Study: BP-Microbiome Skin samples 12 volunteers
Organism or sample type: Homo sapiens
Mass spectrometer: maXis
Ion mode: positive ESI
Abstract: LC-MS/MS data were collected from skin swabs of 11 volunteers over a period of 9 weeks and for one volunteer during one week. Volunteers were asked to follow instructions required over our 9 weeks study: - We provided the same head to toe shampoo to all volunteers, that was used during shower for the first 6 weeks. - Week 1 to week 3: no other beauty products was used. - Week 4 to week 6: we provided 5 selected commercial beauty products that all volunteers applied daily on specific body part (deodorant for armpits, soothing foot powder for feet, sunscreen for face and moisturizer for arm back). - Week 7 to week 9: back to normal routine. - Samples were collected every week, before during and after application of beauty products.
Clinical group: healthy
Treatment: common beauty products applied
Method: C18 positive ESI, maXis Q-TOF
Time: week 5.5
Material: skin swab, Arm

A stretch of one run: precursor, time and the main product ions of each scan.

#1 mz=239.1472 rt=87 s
'101.055' '36'
'111.047' '19'
'133.114' '10'
'164.083' '44'
'165.087' '15'
'177.109' '38'
'204.093' '25'
'219.958' '27'
'221.142' '30'
'222.116' '8'
'239.147' '100'

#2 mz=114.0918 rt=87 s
'113.023' '21'
'113.058' '16'
'114.026' '14'
'114.091' '100'

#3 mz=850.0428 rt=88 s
'256.971' '52'
'267.982' '41'
'315.934' '46'
'379.036' '49'
'388.856' '41'
'428.971' '35'
'543.965' '37'
'637.094' '37'
'675.977' '36'
'693.788' '38'
'700.806' '35'
'807.998' '96'
'809.066' '37'
'850.039' '100'

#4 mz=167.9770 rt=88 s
'84.964' '31'
'89.062' '44'
'98.954' '26'
'126.092' '34'
'128.021' '34'
'131.960' '22'
'138.984' '22'
'141.052' '28'
'149.055' '29'
'150.093' '26'
'150.967' '21'
'151.098' '47'
'167.976' '100'

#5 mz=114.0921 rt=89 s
'96.963' '11'
'114.093' '100'

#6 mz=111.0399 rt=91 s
'88.025' '54'
'90.006' '39'
'91.077' '8'
'97.031' '100'
'99.012' '45'
'100.013' '41'

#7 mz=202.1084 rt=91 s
'89.965' '37'
'109.997' '69'
'121.100' '32'
'123.118' '50'
'141.958' '50'
'159.971' '100'
'162.016' '30'
'177.984' '45'
'179.975' '29'
'182.051' '32'
'185.084' '52'

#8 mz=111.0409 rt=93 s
'87.008' '100'
'88.023' '96'
'93.045' '13'
'98.009' '68'

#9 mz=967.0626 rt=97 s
'250.914' '32'
'341.931' '37'
'371.144' '33'
'398.012' '39'
'418.963' '32'
'456.958' '33'
'471.952' '44'
'499.103' '37'
'563.575' '34'
'581.833' '47'
'646.052' '34'
'740.199' '38'
'922.013' '100'
'924.013' '38'

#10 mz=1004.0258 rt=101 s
'233.083' '39'
'333.050' '34'
'339.092' '24'
'401.916' '34'
'594.072' '25'
'619.075' '27'
'742.917' '31'
'811.930' '28'
'861.457' '36'
'901.650' '57'
'922.014' '24'
'938.869' '27'
'943.987' '100'
'945.153' '35'

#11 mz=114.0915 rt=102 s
'94.047' '19'
'114.092' '100'

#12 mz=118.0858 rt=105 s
'102.053' '27'
'118.087' '100'

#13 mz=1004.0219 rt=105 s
'327.008' '29'
'383.080' '38'
'534.824' '30'
'631.012' '26'
'657.869' '26'
'715.641' '38'
'838.495' '37'
'844.608' '53'
'854.952' '29'
'869.821' '29'
'912.907' '32'
'943.985' '100'
'946.351' '35'
'959.095' '38'

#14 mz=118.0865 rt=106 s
'117.866' '26'
'118.087' '100'
'118.270' '6'

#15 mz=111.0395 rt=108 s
'78.001' '86'
'79.017' '70'
'82.023' '90'
'87.005' '100'
'88.022' '71'
'90.012' '95'
'99.013' '18'
'111.040' '69'

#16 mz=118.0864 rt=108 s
'118.087' '100'
'118.117' '26'

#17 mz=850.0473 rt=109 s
'194.959' '22'
'245.942' '24'
'314.928' '28'
'356.947' '22'
'388.958' '44'
'452.955' '22'
'508.971' '21'
'540.978' '27'
'563.962' '44'
'563.995' '47'
'573.895' '33'
'801.135' '22'
'808.003' '100'
'809.005' '23'

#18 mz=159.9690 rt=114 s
'95.085' '34'
'97.975' '46'
'113.961' '49'
'141.092' '100'
'141.955' '26'
'143.994' '50'
'159.969' '70'

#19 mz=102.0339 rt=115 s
'79.018' '100'
'88.024' '54'
'97.029' '35'

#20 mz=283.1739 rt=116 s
'89.058' '23'
'89.071' '48'
'121.106' '32'
'129.108' '69'
'133.086' '80'
'141.165' '48'
'189.130' '32'
'191.095' '49'
'239.145' '45'
'257.076' '38'
'262.098' '48'
'265.259' '38'
'281.127' '48'
'283.172' '100'

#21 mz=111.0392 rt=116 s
'87.001' '41'
'88.022' '43'
'94.016' '40'
'99.014' '100'

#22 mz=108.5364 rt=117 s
'77.998' '100'
'90.950' '73'

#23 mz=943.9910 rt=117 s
'138.980' '15'
'421.787' '16'
'502.186' '13'
'505.877' '9'
'591.115' '7'
'597.225' '14'
'743.220' '8'
'768.684' '11'
'815.945' '9'
'833.001' '9'
'853.430' '13'
'887.102' '12'
'941.831' '9'
'943.990' '100'

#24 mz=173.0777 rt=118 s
'84.960' '34'
'95.083' '38'
'115.958' '10'
'119.089' '48'
'127.069' '34'
'127.116' '51'
'144.955' '33'
'154.097' '46'
'154.994' '44'
'173.077' '100'

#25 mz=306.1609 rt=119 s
'82.023' '38'
'158.043' '73'
'170.960' '39'
'198.990' '54'
'227.199' '74'
'232.146' '46'
'238.075' '54'
'243.057' '68'
'283.941' '100'
'287.233' '72'
'289.072' '74'

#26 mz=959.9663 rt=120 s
'157.085' '47'
'205.085' '28'
'246.082' '37'
'266.088' '32'
'354.941' '37'
'521.833' '33'
'545.065' '31'
'546.137' '28'
'596.856' '36'
'628.737' '26'
'657.950' '30'
'714.551' '32'
'958.086' '28'
'959.966' '100'

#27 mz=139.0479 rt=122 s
'84.962' '51'
'98.954' '57'
'102.972' '82'
'116.962' '49'
'120.981' '100'
'121.041' '55'
'127.063' '8'

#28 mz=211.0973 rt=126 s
'117.095' '61'
'125.989' '48'
'149.062' '51'
'168.977' '35'
'175.018' '42'
'175.102' '100'
'193.106' '38'
'195.148' '52'

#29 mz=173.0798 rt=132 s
'81.070' '18'
'83.996' '21'
'99.003' '19'
'108.920' '17'
'109.097' '17'
'111.080' '17'
'114.091' '18'
'114.945' '18'
'115.043' '21'
'139.031' '22'
'150.015' '27'
'151.035' '19'
'159.968' '22'
'173.080' '100'

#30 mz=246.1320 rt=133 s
'86.032' '9'
'99.045' '10'
'132.030' '100'
'133.029' '16'
'149.096' '26'
'186.172' '29'
'200.128' '27'
'201.133' '29'
'210.148' '36'
'213.076' '21'
'229.109' '21'
'229.235' '23'
'235.227' '17'
'246.130' '94'

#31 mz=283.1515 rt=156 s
'112.046' '31'
'148.965' '26'
'162.992' '31'
'166.093' '23'
'175.070' '24'
'189.086' '28'
'202.107' '25'
'218.064' '22'
'222.163' '24'
'233.077' '35'
'247.134' '29'
'250.942' '26'
'251.090' '25'
'283.150' '100'

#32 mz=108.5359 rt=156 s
'86.934' '34'
'87.004' '100'
'88.024' '48'
'96.010' '46'
'98.017' '56'

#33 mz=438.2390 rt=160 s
'121.076' '42'
'137.020' '27'
'166.090' '27'
'173.082' '26'
'254.121' '26'
'269.178' '30'
'280.168' '29'
'281.164' '27'
'345.650' '34'
'350.878' '31'
'363.080' '30'
'419.187' '29'
'436.173' '27'
'438.236' '100'

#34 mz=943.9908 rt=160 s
'180.106' '34'
'195.100' '38'
'210.121' '36'
'290.104' '30'
'291.094' '38'
'330.212' '42'
'331.151' '38'
'357.105' '40'
'465.878' '36'
'524.261' '32'
'670.266' '31'
'820.586' '30'
'874.224' '35'
'943.990' '100'

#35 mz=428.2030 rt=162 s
'117.089' '58'
'140.069' '86'
'142.045' '74'
'184.071' '59'
'199.100' '58'
'213.108' '84'
'275.169' '70'
'295.185' '78'
'303.182' '82'
'323.219' '100'
'351.086' '62'
'362.115' '92'
'391.235' '59'
'411.239' '63'

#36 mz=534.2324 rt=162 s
'91.054' '28'
'100.050' '31'
'137.062' '100'
'138.065' '32'
'193.079' '27'
'265.132' '29'
'271.099' '53'
'279.104' '30'
'289.092' '29'
'297.111' '34'
'365.113' '28'
'402.123' '43'
'482.173' '28'
'531.161' '31'

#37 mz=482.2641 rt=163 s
'178.121' '16'
'194.070' '18'
'215.083' '16'
'237.121' '17'
'265.080' '28'
'271.115' '15'
'315.117' '21'
'342.038' '23'
'406.997' '21'
'423.201' '18'
'434.982' '18'
'439.147' '16'
'479.392' '16'
'482.261' '100'

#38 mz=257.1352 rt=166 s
'107.063' '14'
'157.122' '16'
'182.153' '12'
'193.087' '21'
'193.123' '13'
'195.061' '15'
'209.116' '14'
'222.142' '19'
'223.059' '14'
'231.063' '20'
'238.102' '20'
'239.145' '17'
'250.146' '15'
'257.137' '100'

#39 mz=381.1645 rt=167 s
'99.039' '43'
'135.054' '40'
'137.106' '50'
'139.050' '100'
'148.062' '41'
'159.079' '53'
'173.126' '56'
'249.050' '61'
'254.013' '45'
'268.044' '58'
'292.152' '52'
'300.175' '44'
'331.169' '41'
'363.184' '60'

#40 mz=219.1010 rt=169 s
'129.067' '16'
'131.087' '12'
'132.079' '23'
'149.055' '16'
'157.060' '20'
'158.066' '21'
'158.090' '13'
'159.044' '23'
'184.133' '20'
'189.092' '31'
'198.100' '21'
'201.099' '17'
'201.106' '17'
'219.104' '100'

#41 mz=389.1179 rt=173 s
'128.077' '62'
'149.017' '55'
'151.111' '52'
'187.131' '47'
'192.039' '100'
'193.043' '56'
'203.092' '58'
'209.128' '56'
'237.112' '53'
'237.152' '48'
'343.138' '50'
'355.225' '78'
'383.734' '73'
'389.120' '70'

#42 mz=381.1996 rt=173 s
'97.039' '52'
'139.049' '57'
'143.106' '58'
'169.047' '56'
'233.004' '46'
'258.005' '48'
'308.184' '53'
'323.162' '52'
'324.217' '52'
'327.135' '49'
'328.130' '63'
'333.238' '47'
'345.149' '47'
'363.156' '100'

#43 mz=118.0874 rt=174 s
'99.947' '32'
'118.088' '100'

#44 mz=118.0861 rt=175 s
'97.029' '20'
'106.732' '26'
'118.088' '100'

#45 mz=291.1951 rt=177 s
'81.072' '67'
'87.042' '77'
'110.035' '95'
'133.089' '100'
'140.995' '63'
'170.058' '78'
'181.049' '68'
'184.127' '84'
'188.095' '76'
'211.099' '75'
'239.160' '65'
'274.169' '68'
'275.166' '76'
'280.115' '73'

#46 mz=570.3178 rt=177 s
'91.065' '26'
'137.058' '26'
'155.971' '32'
'174.069' '35'
'219.101' '33'
'249.112' '100'
'251.122' '46'
'314.120' '27'
'323.148' '26'
'329.147' '27'
'361.166' '34'
'363.027' '35'
'515.084' '26'
'525.313' '29'

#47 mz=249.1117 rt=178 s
'99.078' '38'
'118.000' '33'
'143.052' '37'
'145.063' '37'
'147.139' '33'
'153.089' '27'
'170.067' '33'
'187.077' '22'
'203.075' '43'
'226.092' '33'
'227.070' '23'
'232.101' '29'
'239.140' '23'
'249.108' '100'

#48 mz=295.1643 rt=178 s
'93.070' '29'
'97.066' '40'
'126.067' '30'
'127.110' '33'
'136.087' '29'
'139.050' '61'
'146.095' '41'
'161.112' '29'
'169.086' '29'
'239.131' '33'
'275.100' '27'
'279.118' '26'
'281.841' '37'
'295.166' '100'

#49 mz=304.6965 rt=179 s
'81.038' '51'
'89.059' '65'
'100.048' '51'
'127.036' '52'
'133.087' '79'
'169.088' '57'
'187.153' '51'
'199.129' '64'
'204.883' '51'
'220.070' '100'
'221.139' '55'
'243.150' '59'
'274.165' '65'
'296.182' '61'

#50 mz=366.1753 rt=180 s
'120.080' '32'
'123.081' '30'
'149.096' '24'
'168.076' '29'
'184.989' '23'
'185.087' '51'
'203.090' '79'
'205.094' '25'
'221.098' '26'
'222.122' '30'
'331.075' '25'
'331.140' '100'
'347.097' '29'
'349.169' '38'

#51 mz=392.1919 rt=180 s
'117.030' '20'
'133.079' '21'
'137.097' '21'
'155.076' '20'
'167.034' '19'
'173.058' '22'
'260.146' '100'
'261.153' '45'
'262.204' '21'
'282.993' '23'
'337.206' '22'
'338.243' '20'
'357.214' '26'
'392.189' '45'

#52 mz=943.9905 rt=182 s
'134.017' '35'
'196.096' '29'
'283.144' '34'
'484.874' '31'
'493.090' '38'
'693.238' '30'
'718.962' '29'
'741.400' '40'
'749.171' '35'
'758.253' '29'
'811.363' '32'
'874.687' '30'
'895.327' '29'
'943.986' '100'

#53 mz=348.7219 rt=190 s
'89.060' '45'
'113.113' '52'
'123.083' '51'
'133.086' '49'
'133.112' '55'
'157.077' '50'
'167.068' '100'
'177.111' '95'
'252.163' '45'
'255.006' '49'
'255.037' '50'
'310.093' '59'
'331.144' '47'
'331.202' '48'

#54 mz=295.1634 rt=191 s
'109.065' '24'
'121.038' '28'
'125.063' '31'
'139.051' '62'
'139.113' '25'
'147.036' '23'
'161.129' '24'
'165.057' '32'
'188.068' '35'
'193.129' '25'
'277.148' '27'
'280.195' '26'
'281.067' '32'
'295.165' '100'

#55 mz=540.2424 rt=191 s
'95.091' '26'
'129.067' '26'
'137.095' '26'
'165.093' '31'
'173.928' '27'
'177.092' '88'
'181.049' '100'
'195.107' '43'
'221.115' '47'
'232.934' '29'
'236.947' '26'
'321.185' '28'
'331.151' '51'
'339.198' '27'

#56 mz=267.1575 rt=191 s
'121.098' '37'
'123.118' '48'
'170.036' '50'
'185.143' '38'
'191.112' '41'
'195.112' '35'
'209.116' '84'
'249.116' '38'
'249.167' '44'
'249.217' '43'
'251.037' '80'
'251.166' '38'
'259.178' '41'
'267.156' '100'

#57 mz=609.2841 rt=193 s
'179.038' '7'
'205.085' '9'
'229.055' '6'
'233.076' '100'
'233.134' '5'
'234.083' '6'
'262.089' '6'
'265.105' '7'
'269.086' '5'
'303.096' '5'
'333.159' '5'
'401.155' '9'
'421.179' '16'
'422.187' '10'

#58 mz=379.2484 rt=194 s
'111.082' '73'
'171.103' '67'
'177.149' '64'
'189.110' '100'
'221.110' '64'
'221.136' '62'
'229.115' '61'
'362.228' '63'
'362.720' '97'
'363.152' '67'
'363.717' '72'
'366.102' '68'
'373.209' '61'
'377.219' '66'

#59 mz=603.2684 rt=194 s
'125.907' '63'
'134.065' '62'
'160.122' '66'
'181.053' '100'
'183.063' '62'
'185.089' '81'
'254.133' '69'
'266.143' '65'
'275.057' '72'
'333.169' '69'
'399.063' '65'
'457.196' '67'
'467.175' '69'
'555.211' '64'

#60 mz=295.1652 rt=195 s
'121.040' '30'
'122.043' '27'
'133.086' '15'
'214.130' '19'
'229.106' '16'
'255.031' '19'
'255.228' '30'
'275.127' '17'
'277.153' '69'
'278.156' '17'
'279.161' '22'
'279.214' '17'
'280.065' '17'
'295.165' '100'

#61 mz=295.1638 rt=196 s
'96.088' '12'
'121.039' '41'
'139.050' '13'
'144.069' '15'
'147.077' '12'
'174.907' '14'
'205.102' '12'
'219.210' '15'
'223.829' '16'
'235.139' '13'
'258.030' '14'
'277.151' '47'
'278.153' '13'
'295.165' '100'

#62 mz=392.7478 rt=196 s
'133.086' '100'
'151.111' '40'
'199.128' '54'
'220.124' '47'
'222.140' '50'
'230.154' '43'
'243.153' '42'
'318.132' '44'
'340.701' '42'
'341.215' '41'
'355.255' '49'
'370.734' '54'
'385.231' '42'
'391.186' '43'

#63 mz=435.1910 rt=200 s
'107.048' '74'
'118.084' '27'
'133.061' '23'
'139.050' '26'
'143.116' '32'
'156.038' '28'
'181.052' '39'
'191.112' '23'
'199.013' '26'
'221.116' '24'
'225.145' '26'
'307.193' '24'
'331.097' '23'
'435.191' '100'

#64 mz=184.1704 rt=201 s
'98.970' '43'
'105.063' '39'
'113.969' '44'
'123.048' '30'
'125.976' '39'
'127.096' '57'
'155.066' '28'
'156.139' '100'
'159.973' '41'
'165.092' '30'
'167.011' '24'
'169.003' '31'

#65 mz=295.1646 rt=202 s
'121.100' '28'
'123.043' '22'
'153.070' '19'
'160.988' '28'
'163.033' '35'
'202.073' '29'
'233.150' '31'
'243.163' '32'
'243.197' '38'
'253.139' '39'
'277.158' '80'
'278.151' '66'
'281.094' '19'
'295.161' '100'

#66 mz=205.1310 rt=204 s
'111.049' '10'
'125.092' '49'
'127.074' '64'
'164.067' '89'
'165.995' '56'
'167.997' '41'
'169.117' '65'
'170.095' '71'
'172.092' '87'
'178.121' '71'
'186.132' '100'
'189.108' '44'

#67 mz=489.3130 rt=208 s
'102.067' '51'
'199.125' '100'
'203.134' '64'
'249.201' '52'
'256.191' '51'
'273.698' '53'
'285.061' '54'
'287.179' '64'
'377.992' '55'
'427.765' '58'
'480.797' '69'
'481.305' '83'
'483.781' '63'
'484.284' '55'

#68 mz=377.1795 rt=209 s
'103.049' '53'
'115.043' '50'
'159.082' '54'
'203.088' '55'
'213.105' '55'
'214.116' '50'
'231.124' '100'
'232.131' '52'
'246.182' '55'
'289.184' '49'
'296.200' '47'
'321.172' '57'
'341.198' '54'
'375.183' '60'

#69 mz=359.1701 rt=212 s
'111.049' '57'
'113.092' '61'
'125.092' '56'
'139.078' '63'
'163.076' '100'
'171.121' '70'
'175.115' '75'
'199.142' '63'
'202.104' '58'
'249.088' '65'
'254.208' '71'
'321.114' '58'
'321.260' '60'
'351.190' '71'

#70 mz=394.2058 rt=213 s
'114.145' '70'
'129.054' '62'
'195.123' '100'
'216.061' '76'
'221.119' '77'
'231.117' '64'
'249.157' '74'
'251.100' '61'
'305.138' '60'
'315.027' '58'
'319.151' '62'
'344.093' '58'
'380.125' '61'
'392.207' '71'

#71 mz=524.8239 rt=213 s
'111.078' '58'
'118.084' '51'
'129.103' '63'
'140.065' '48'
'158.078' '56'
'197.097' '61'
'262.124' '62'
'285.098' '55'
'287.068' '50'
'289.123' '44'
'371.259' '45'
'401.243' '46'
'481.174' '46'
'523.297' '100'

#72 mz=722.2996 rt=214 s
'139.045' '10'
'155.078' '10'
'181.052' '100'
'182.054' '10'
'191.073' '11'
'200.063' '11'
'323.130' '13'
'325.103' '11'
'337.107' '10'
'342.189' '11'
'343.104' '16'
'362.115' '11'
'477.714' '10'
'673.251' '9'

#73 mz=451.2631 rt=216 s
'109.072' '61'
'122.042' '55'
'213.117' '55'
'215.051' '69'
'227.124' '65'
'285.165' '53'
'309.200' '63'
'332.082' '67'
'347.130' '59'
'399.236' '61'
'404.127' '63'
'413.270' '57'
'449.218' '81'
'451.264' '100'

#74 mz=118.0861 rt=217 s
'118.086' '100'

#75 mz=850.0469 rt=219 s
'175.989' '43'
'185.116' '41'
'211.145' '44'
'232.983' '45'
'307.148' '43'
'433.267' '43'
'447.270' '40'
'449.248' '41'
'460.249' '41'
'548.197' '40'
'561.307' '41'
'562.372' '43'
'807.996' '100'
'809.004' '41'

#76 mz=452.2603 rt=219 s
'96.049' '61'
'121.025' '60'
'125.101' '68'
'159.084' '100'
'193.048' '66'
'208.102' '78'
'213.108' '79'
'247.128' '66'
'277.138' '69'
'326.336' '70'
'400.259' '84'
'435.214' '68'
'435.289' '62'
'450.703' '84'

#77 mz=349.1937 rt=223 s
'97.068' '50'
'143.073' '52'
'171.103' '51'
'189.097' '58'
'211.162' '55'
'283.131' '39'
'290.920' '41'
'298.198' '51'
'303.165' '46'
'313.158' '53'
'323.115' '39'
'333.238' '48'
'347.182' '58'
'349.197' '100'

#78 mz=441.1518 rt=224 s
'179.112' '28'
'201.054' '23'
'221.151' '22'
'230.166' '26'
'233.077' '23'
'289.157' '28'
'361.113' '26'
'407.190' '28'
'409.029' '31'
'418.113' '34'
'425.224' '25'
'437.224' '22'
'439.226' '40'
'441.157' '100'

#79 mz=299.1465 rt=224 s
'107.049' '22'
'124.049' '30'
'183.101' '15'
'188.114' '16'
'205.114' '23'
'211.069' '24'
'218.114' '19'
'250.965' '18'
'257.099' '23'
'273.158' '25'
'281.151' '20'
'283.171' '17'
'297.159' '18'
'299.145' '100'

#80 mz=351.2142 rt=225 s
'109.063' '46'
'133.105' '47'
'173.153' '54'
'177.085' '40'
'178.084' '48'
'193.123' '47'
'211.136' '44'
'251.009' '40'
'259.031' '44'
'268.956' '38'
'290.080' '44'
'333.209' '44'
'349.200' '43'
'351.211' '100'

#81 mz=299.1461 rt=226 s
'109.101' '21'
'113.134' '29'
'121.043' '31'
'134.033' '22'
'163.050' '24'
'179.150' '21'
'207.140' '26'
'220.103' '35'
'231.051' '23'
'241.890' '25'
'258.903' '20'
'262.147' '22'
'273.073' '21'
'299.144' '100'

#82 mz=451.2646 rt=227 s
'140.067' '43'
'164.042' '39'
'176.098' '35'
'208.131' '40'
'223.193' '37'
'227.109' '43'
'259.085' '37'
'293.146' '36'
'329.046' '36'
'399.190' '38'
'411.066' '38'
'412.147' '36'
'449.246' '53'
'451.267' '100'

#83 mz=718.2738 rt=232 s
'109.063' '44'
'140.074' '63'
'181.048' '100'
'184.073' '44'
'201.139' '71'
'223.124' '45'
'233.140' '59'
'308.316' '42'
'315.090' '54'
'383.017' '42'
'452.135' '50'
'467.037' '45'
'475.231' '56'
'632.276' '62'

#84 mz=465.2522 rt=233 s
'97.062' '36'
'101.061' '36'
'121.041' '36'
'227.136' '38'
'246.144' '38'
'257.188' '37'
'261.124' '40'
'296.138' '40'
'353.011' '38'
'362.126' '40'
'413.218' '39'
'429.207' '37'
'431.231' '100'
'447.231' '40'

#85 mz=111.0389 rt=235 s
'88.022' '100'
'97.025' '34'
'99.013' '97'

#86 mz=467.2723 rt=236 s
'139.051' '40'
'139.076' '44'
'202.110' '39'
'219.163' '33'
'228.135' '34'
'247.137' '36'
'285.074' '39'
'309.162' '39'
'390.198' '36'
'394.154' '39'
'431.222' '41'
'465.192' '37'
'465.277' '41'
'467.275' '100'

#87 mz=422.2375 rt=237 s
'115.073' '40'
'199.131' '40'
'213.108' '100'
'217.108' '41'
'227.126' '65'
'231.124' '68'
'245.140' '38'
'293.183' '36'
'356.692' '39'
'371.232' '47'
'377.235' '42'
'387.196' '61'
'387.220' '57'
'420.233' '47'

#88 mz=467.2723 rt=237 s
'123.081' '23'
'153.089' '24'
'183.144' '25'
'223.136' '25'
'252.093' '24'
'255.231' '28'
'302.242' '23'
'311.182' '25'
'366.239' '27'
'380.090' '26'
'387.814' '26'
'431.227' '43'
'465.241' '36'
'467.269' '100'

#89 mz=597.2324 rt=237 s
'124.078' '52'
'133.082' '43'
'160.046' '52'
'167.068' '44'
'167.850' '41'
'189.094' '42'
'204.127' '46'
'237.076' '51'
'279.147' '46'
'311.056' '50'
'321.185' '42'
'411.191' '47'
'454.242' '50'
'595.328' '100'

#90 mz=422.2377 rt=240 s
'115.073' '57'
'150.028' '62'
'157.085' '66'
'199.103' '95'
'203.126' '54'
'209.079' '52'
'227.127' '92'
'232.137' '70'
'235.124' '64'
'255.174' '57'
'313.261' '65'
'385.211' '100'
'385.273' '52'
'387.192' '56'

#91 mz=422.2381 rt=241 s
'97.100' '49'
'110.068' '48'
'123.047' '60'
'149.104' '53'
'171.108' '56'
'189.111' '53'
'199.097' '88'
'217.139' '61'
'227.133' '60'
'245.138' '62'
'386.228' '100'
'387.205' '56'
'403.200' '55'
'412.119' '49'
